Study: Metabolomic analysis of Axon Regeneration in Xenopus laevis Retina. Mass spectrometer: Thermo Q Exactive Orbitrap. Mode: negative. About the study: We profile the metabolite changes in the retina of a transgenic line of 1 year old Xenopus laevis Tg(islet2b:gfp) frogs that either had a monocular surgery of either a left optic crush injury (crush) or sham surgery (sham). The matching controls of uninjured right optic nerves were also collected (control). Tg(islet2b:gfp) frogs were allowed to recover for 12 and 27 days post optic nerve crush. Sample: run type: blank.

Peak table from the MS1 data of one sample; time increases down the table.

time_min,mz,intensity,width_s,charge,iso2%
12.64,316.948,3.4e3,11,-,-
12.64,141.016,3.3e3,13,-,-
12.64,179.902,3.2e3,17,-,-
12.64,196.912,3.2e3,13,-,-
12.64,220.960,3.0e3,8,-,-
12.64,208.930,2.9e3,11,-,-
12.64,136.909,2.7e3,11,-,-
12.64,193.918,2.5e3,13,-,-
12.64,171.870,2.4e3,14,-,-
12.64,174.864,2.4e3,14,-,-
12.64,238.931,2.3e3,13,-,-
12.64,143.990,2.2e3,13,-,-
12.64,311.169,2.2e3,16,-,-
12.64,176.816,2.0e3,13,-,-
12.64,150.924,2.0e3,11,-,-
12.64,230.766,2.0e3,16,-,-
12.64,264.934,1.9e3,17,-,-
12.64,164.926,1.9e3,40,-,-
12.64,276.992,1.8e3,14,-,-
12.64,161.875,1.8e3,14,-,-
12.64,209.948,1.8e3,17,-,-
12.64,412.967,1.7e3,5,-,-
12.64,211.905,1.7e3,22,-,-
12.64,257.919,1.7e3,9,-,-
12.64,188.932,1.6e3,13,-,-
12.64,196.946,1.6e3,22,-,-
12.64,234.761,1.5e3,9,-,-
12.64,252.947,1.3e3,17,-,-
12.64,271.935,1.3e3,13,-,-
12.64,238.858,1.3e3,13,-,-
12.64,216.877,1.2e3,9,-,-
12.64,100.903,1.1e3,16,-,-
12.64,164.947,1.1e3,13,-,-
12.64,255.770,1.1e3,13,-,-
12.64,87.681,1.1e3,8,-,-
12.64,279.966,1.1e3,9,-,-
12.64,270.975,1.0e3,11,-,-
12.64,210.927,9.8e2,11,-,-
12.64,210.867,9.0e2,9,-,-
12.64,206.788,9.0e2,11,-,-
12.64,142.909,8.6e2,14,-,-
12.64,297.959,7.4e2,14,-,-
12.64,183.004,6.6e2,19,-,-
12.64,187.842,5.5e2,13,-,-
12.64,378.905,5.4e2,9,-,-
12.64,175.968,5.1e2,19,-,-
12.70,134.864,8.9e4,17,-,-
12.70,92.006,1.9e4,14,-,-
12.70,82.971,1.6e4,8,-,-
12.70,94.989,7.2e3,14,-,-
12.70,96.986,2.4e3,14,-,-
12.70,188.880,1.8e3,14,-,-
12.70,242.943,1.6e3,14,-,-
12.70,120.037,1.5e3,13,-,-
12.70,98.905,1.3e3,14,-,-
12.70,87.686,1.1e3,33,-,-
12.70,91.011,1.0e3,13,-,-
12.70,208.826,1.0e3,11,-,-
12.70,201.909,9.9e2,21,-,-
12.70,195.915,9.6e2,11,-,-
12.70,91.026,9.6e2,11,-,-
12.70,334.902,9.2e2,11,-,-
12.70,130.956,8.2e2,14,-,-
12.70,224.998,8.1e2,13,-,-
12.70,243.009,7.6e2,17,-,-
12.70,297.153,7.0e2,9,-,-
12.70,87.007,6.9e2,13,-,-
12.70,91.009,6.2e2,9,-,-
12.70,217.865,6.2e2,13,-,-
12.70,90.979,5.5e2,13,-,-
12.72,84.950,4.3e4,11,-,-
12.72,96.959,3.7e3,13,-,-
12.72,104.953,3.0e3,16,-,-
12.72,105.959,2.8e3,29,-,-
12.72,92.927,2.6e3,13,-,-
12.72,94.924,1.9e3,11,-,-
12.75,164.835,8.6e4,14,-,-
12.75,189.857,3.0e4,9,-,-
12.75,170.870,2.2e4,13,-,-
12.75,190.928,2.2e4,8,-,-
12.75,129.975,1.5e4,11,-,-
12.75,82.971,1.2e4,9,-,-
12.75,166.832,8.2e3,17,-,-
12.75,188.971,6.7e3,16,-,-
12.75,185.845,4.0e3,13,-,-
12.75,197.962,2.9e3,16,-,-
12.75,325.184,2.6e3,16,-,-
12.75,248.887,2.6e3,14,-,-
12.75,172.940,1.5e3,16,-,-
12.75,222.955,1.4e3,9,-,-
12.75,184.959,1.2e3,13,-,-
12.75,207.933,1.0e3,13,-,-
12.75,240.855,1.0e3,13,-,-
12.75,277.130,9.7e2,16,-,-
12.75,270.065,8.1e2,14,-,-
12.75,87.686,7.0e2,6,-,-
12.75,993.400,6.0e2,13,-,-
12.75,205.944,6.0e2,11,-,-
12.75,174.991,5.7e2,17,-,-
12.75,208.987,5.2e2,19,-,-
12.80,84.950,2.7e4,6,-,-
12.80,263.957,9.3e2,11,-,-
12.80,159.006,6.0e2,8,-,-
12.80,90.994,5.2e2,11,-,-
12.80,159.993,4.8e2,16,-,-
12.82,170.870,1.2e4,6,-,-
12.82,144.991,4.6e3,54,-,-
12.90,87.684,9.0e2,39,-,-
12.93,193.815,1.2e4,5,-,-
12.93,198.808,6.5e3,24,-,-
12.93,158.977,5.0e3,7,-,-
12.93,173.084,2.4e3,12,-,-
12.93,162.902,1.6e3,18,-,-
12.93,145.050,9.2e2,49,-,-
12.93,189.016,5.4e2,19,-,-
12.96,155.873,6.6e4,18,-,-
12.96,136.862,4.9e4,10,-,-
12.96,189.857,3.2e4,7,1,17
12.96,190.928,1.3e4,5,-,-
12.96,159.868,9.6e3,18,-,-
12.96,183.848,6.2e3,10,-,-
12.96,126.880,5.3e3,15,-,-
12.96,185.845,4.8e3,20,-,-
12.96,146.938,3.7e3,22,-,-
12.96,179.902,3.3e3,16,-,-
12.96,159.878,2.8e3,18,-,-
12.96,142.896,2.8e3,20,-,-
12.96,178.815,2.7e3,10,-,-
12.96,232.763,2.5e3,12,-,-
12.96,126.935,2.4e3,12,-,-
12.96,116.971,2.4e3,15,-,-
12.96,141.867,1.4e3,48,-,-
12.96,161.875,1.4e3,29,-,-
12.96,202.948,1.4e3,13,-,-
12.96,164.839,1.1e3,7,-,-
12.96,145.941,1.0e3,13,-,-
12.96,186.863,9.3e2,18,-,-
12.96,228.902,8.6e2,13,-,-
12.96,285.950,8.1e2,13,-,-
12.96,87.687,8.1e2,37,-,-
12.96,209.061,7.2e2,16,-,-
12.96,253.772,6.1e2,17,-,-
12.99,168.875,1.3e3,32,-,-
12.99,271.935,1.1e3,12,-,-
12.99,247.890,7.8e2,29,-,-
12.99,164.899,5.5e2,12,-,-
13.02,187.860,5.6e4,10,-,-
13.02,80.974,3.9e4,10,-,-
13.02,119.034,3.5e4,10,1,-
13.02,170.870,2.1e4,10,-,-
13.02,204.943,1.9e4,10,1,16
13.02,190.928,1.5e4,5,-,-
13.02,184.886,1.4e4,16,-,-
13.02,194.988,1.3e4,13,-,-
13.02,92.006,1.2e4,7,-,-
13.02,172.867,1.1e4,16,-,-
13.02,128.958,1.1e4,16,-,-
13.02,180.899,1.1e4,10,-,-
13.02,218.959,1.0e4,16,-,-
13.02,194.915,1.0e4,10,-,-
13.02,186.883,9.0e3,16,-,-
13.02,102.956,8.8e3,13,-,-
13.02,203.947,6.5e3,18,-,-
13.02,94.989,6.4e3,7,-,-
13.02,174.955,6.4e3,10,-,-
13.02,107.993,6.4e3,8,-,-
13.02,172.993,6.0e3,20,-,-
13.02,188.971,5.6e3,16,-,-
13.02,93.007,5.4e3,13,-,-
13.02,189.931,5.1e3,10,-,-
13.02,182.896,3.5e3,15,-,-
13.02,96.959,3.5e3,7,-,-
13.02,185.865,3.5e3,16,-,-
13.02,196.912,3.2e3,10,-,-
13.02,217.962,3.1e3,18,1,-
13.02,316.948,3.0e3,12,-,-
13.02,208.930,2.9e3,22,-,-
13.02,197.963,2.9e3,16,-,-
13.02,160.953,2.8e3,13,-,-
13.02,187.009,2.7e3,10,-,-
13.02,339.200,2.6e3,18,-,-
13.02,214.879,2.5e3,15,-,-
13.02,94.924,2.5e3,7,-,-
13.02,162.834,2.5e3,13,-,-
13.02,157.862,2.5e3,20,-,-
13.02,193.918,2.4e3,16,-,-
13.02,128.877,2.3e3,23,-,-
13.02,248.887,1.9e3,8,-,-
13.02,197.889,1.9e3,8,-,-
13.02,192.928,1.8e3,13,-,-
13.02,265.951,1.7e3,18,-,-
13.02,150.924,1.6e3,17,-,-
13.02,188.880,1.3e3,30,-,-
13.02,238.858,1.2e3,15,-,-
13.02,174.969,1.2e3,12,-,-
13.02,110.974,1.1e3,18,-,-
13.02,168.835,1.1e3,13,-,-
13.02,87.688,1.0e3,10,-,-
13.02,382.163,9.9e2,23,-,-
13.02,333.938,9.1e2,13,-,-
13.02,150.946,9.1e2,13,-,-
13.02,152.925,8.9e2,12,-,-
13.02,347.954,8.7e2,13,-,-
13.02,192.958,8.5e2,18,-,-
13.02,215.138,8.3e2,10,-,-
13.02,137.008,8.1e2,13,-,-
13.02,207.918,7.9e2,13,-,-
13.02,187.106,7.9e2,15,-,-
13.02,138.906,7.6e2,8,-,-
13.02,206.840,7.2e2,29,-,-
13.02,250.884,5.9e2,13,-,-
13.02,380.906,5.2e2,10,-,-
13.02,162.912,5.1e2,12,-,-
13.02,243.755,5.0e2,16,-,-
13.02,191.946,4.3e2,13,-,-
13.04,127.000,4.5e4,12,1,-
13.04,180.972,2.8e4,12,1,-
13.04,129.975,2.1e4,16,-,-
13.04,248.960,1.3e4,16,-,-
13.04,262.976,9.9e3,16,-,-
13.04,141.016,6.0e3,10,-,-
13.04,330.964,5.9e3,12,-,-
13.04,238.931,4.5e3,6,-,-
13.04,170.943,4.4e3,16,-,-
13.04,209.004,3.7e3,16,-,-
13.04,92.927,3.1e3,17,-,-
13.04,276.992,2.9e3,10,-,-
13.04,143.990,2.7e3,16,-,-
13.04,258.916,2.7e3,20,-,-
13.04,196.946,2.6e3,9,-,-
13.04,232.975,2.2e3,13,-,-
13.04,220.960,2.1e3,17,-,-
13.04,174.864,2.1e3,17,-,-
13.04,286.947,2.0e3,12,-,-
13.04,262.903,1.9e3,9,-,-
13.04,142.974,1.8e3,12,-,-
13.04,412.967,1.8e3,18,-,-
13.04,184.959,1.6e3,17,-,-
13.04,264.934,1.6e3,20,-,-
13.04,384.935,1.5e3,10,-,-
13.04,398.951,1.5e3,25,-,-
13.04,211.978,1.5e3,18,-,-
13.04,240.928,1.5e3,13,-,-
13.04,178.942,1.4e3,17,-,-
13.04,279.966,1.3e3,12,-,-
13.04,140.985,1.3e3,13,-,-
13.04,252.947,1.3e3,17,-,-
13.04,208.939,1.2e3,22,-,-
13.04,320.935,1.2e3,10,-,-
13.04,306.919,1.0e3,18,-,-
13.04,145.949,1.0e3,13,-,-
13.04,159.956,9.9e2,12,-,-
13.04,216.964,9.6e2,12,-,-
13.04,199.006,9.5e2,18,-,-
13.04,254.997,9.3e2,16,-,-
13.04,358.995,8.6e2,13,-,-
13.04,182.899,8.0e2,24,-,-
13.04,158.909,7.9e2,13,-,-
13.04,222.955,7.8e2,12,-,-
13.04,166.923,7.7e2,12,-,-
13.04,378.906,7.4e2,13,-,-
13.04,172.829,7.1e2,12,-,-
13.04,387.026,7.1e2,13,-,-
13.04,364.890,6.9e2,8,-,-
13.04,205.944,6.6e2,12,-,-
13.04,124.893,6.6e2,17,-,-
13.04,276.918,6.5e2,10,-,-
13.04,265.148,6.0e2,27,-,-
13.04,154.918,5.2e2,13,-,-
13.04,225.846,5.0e2,18,-,-
13.07,87.682,7.0e2,20,-,-
13.10,480.954,8.6e2,18,-,-
13.10,159.978,7.1e2,13,-,-
13.10,159.007,5.8e2,15,-,-
13.12,187.860,3.6e4,6,-,-
13.12,80.974,3.1e4,7,-,-
13.12,84.950,2.1e4,8,-,-
13.12,221.852,1.5e4,20,1,-
13.12,193.815,1.3e4,18,-,-
13.12,221.800,8.3e3,16,-,-
13.12,325.184,4.8e3,16,-,-
13.12,94.989,4.2e3,8,-,-
13.12,229.884,1.5e3,32,-,-
13.12,159.859,1.4e3,18,-,-
13.12,217.860,1.1e3,15,-,-
13.15,82.953,6.5e4,10,-,-
13.15,196.811,5.5e3,24,-,-
13.15,232.109,9.2e2,29,-,-
13.15,87.685,6.8e2,33,-,-
13.15,312.172,6.1e2,13,-,-
13.15,214.953,6.1e2,18,-,-
13.26,82.953,2.0e4,8,-,-
13.28,164.835,3.5e4,12,-,-
13.31,189.857,2.4e4,7,-,-
13.31,184.886,1.2e4,12,-,-
13.31,186.883,7.1e3,12,-,-
13.31,172.993,7.0e3,12,-,-
13.31,138.859,6.6e3,9,-,-
13.31,158.978,5.3e3,7,-,-
13.31,183.848,4.2e3,9,-,-
13.31,165.836,3.5e3,12,-,-
13.31,187.009,3.4e3,12,-,-
13.31,185.845,3.0e3,11,-,-
13.31,197.962,3.0e3,12,-,-
13.31,197.802,1.9e3,5,-,-
13.31,164.962,8.6e2,21,-,-
13.31,201.122,8.2e2,20,-,-
13.31,166.834,7.5e2,15,-,-
13.31,87.692,4.9e2,7,-,-
13.34,193.815,3.4e4,7,-,-
13.34,173.090,3.4e4,11,-,-
13.34,146.965,1.9e4,12,-,-
13.34,441.681,1.1e4,7,-,-
13.34,159.868,9.4e3,9,-,-
13.34,231.071,7.5e3,7,-,-
13.34,119.946,7.3e3,33,-,-
13.34,209.948,5.6e3,7,-,-
13.34,437.687,4.7e3,7,-,-
13.34,126.880,4.6e3,11,-,-
13.34,182.929,4.2e3,7,-,-
13.34,170.943,3.7e3,12,-,-
13.34,138.920,3.6e3,7,-,-
13.34,195.805,3.3e3,10,-,-
13.34,467.715,3.3e3,9,-,-
13.34,179.841,2.7e3,12,-,-
13.34,167.836,2.6e3,7,-,-
13.34,121.943,2.6e3,15,-,-
13.34,159.878,2.6e3,11,-,-
13.34,182.022,2.2e3,9,-,-
13.34,138.019,2.0e3,9,-,-
13.34,140.917,1.8e3,9,-,-
13.34,118.930,1.7e3,9,-,-
13.34,164.838,1.7e3,7,-,-
13.34,184.926,1.6e3,15,-,-
13.34,230.914,1.5e3,9,-,-
13.34,232.763,1.5e3,12,-,-
13.34,128.891,1.4e3,14,-,-
13.34,155.865,1.4e3,14,-,-
13.34,256.822,1.4e3,17,-,-
13.34,152.883,1.3e3,15,-,-
13.34,253.827,1.3e3,9,-,-
13.34,91.876,1.1e3,31,-,-
13.34,333.938,1.1e3,9,-,-
13.34,465.718,1.1e3,10,-,-
13.34,160.914,8.7e2,10,-,-
13.34,158.909,6.1e2,9,-,-
13.38,87.691,7.1e2,12,-,-
13.41,105.018,6.5e4,8,-,-
13.41,187.860,5.0e4,12,-,-
13.41,189.857,3.5e4,8,-,-
13.41,119.034,2.2e4,12,-,-
13.41,170.870,2.0e4,12,-,-
13.41,84.950,2.0e4,17,-,-
13.41,204.943,1.9e4,12,-,-
13.41,82.971,1.4e4,14,-,-
13.41,172.867,1.2e4,12,-,-
13.41,92.006,1.1e4,8,-,-
13.41,128.958,1.1e4,11,-,-
13.41,180.899,1.1e4,11,-,-
13.41,102.956,8.6e3,12,-,-
13.41,194.915,8.3e3,11,-,-
13.41,174.955,8.1e3,8,-,-
13.41,218.959,8.0e3,11,-,-
13.41,203.947,7.4e3,11,-,-
13.41,189.931,6.2e3,12,-,-
13.41,188.971,5.5e3,11,-,-
13.41,107.993,5.1e3,12,-,-
13.41,93.007,4.3e3,8,-,-
13.41,193.918,4.2e3,11,-,-
13.41,94.989,3.9e3,8,-,-
13.41,206.944,3.5e3,8,-,-
13.41,96.959,3.3e3,11,-,-
13.41,182.896,3.3e3,11,-,-
13.41,196.912,3.1e3,12,-,-
13.41,136.909,2.7e3,9,-,-
13.41,202.987,2.5e3,15,-,-
13.41,128.877,2.5e3,12,-,-
13.41,272.931,2.4e3,9,-,-
13.41,220.960,2.2e3,12,-,-
13.41,134.862,2.0e3,20,-,-
13.41,195.915,1.3e3,12,-,-
13.41,217.865,1.2e3,9,-,-
13.41,173.994,1.0e3,35,-,-
13.41,240.928,9.7e2,12,-,-
13.41,125.883,7.3e2,26,-,-
13.49,134.893,2.7e3,6,-,-
13.51,87.682,6.5e2,6,-,-
13.56,105.018,8.7e4,5,1,-
13.56,201.801,7.8e4,20,-,-
13.56,80.973,5.3e4,6,-,-
13.56,187.860,4.8e4,11,-,-
13.56,158.846,4.0e4,12,-,-
13.56,119.034,3.4e4,12,-,-
13.56,189.857,3.3e4,11,-,-
13.56,127.000,3.1e4,12,-,-
13.56,129.975,2.8e4,14,-,-
13.56,180.972,2.4e4,12,-,-
13.56,82.971,2.0e4,14,-,-
13.56,198.808,1.8e4,11,-,-
13.56,170.870,1.8e4,11,-,-
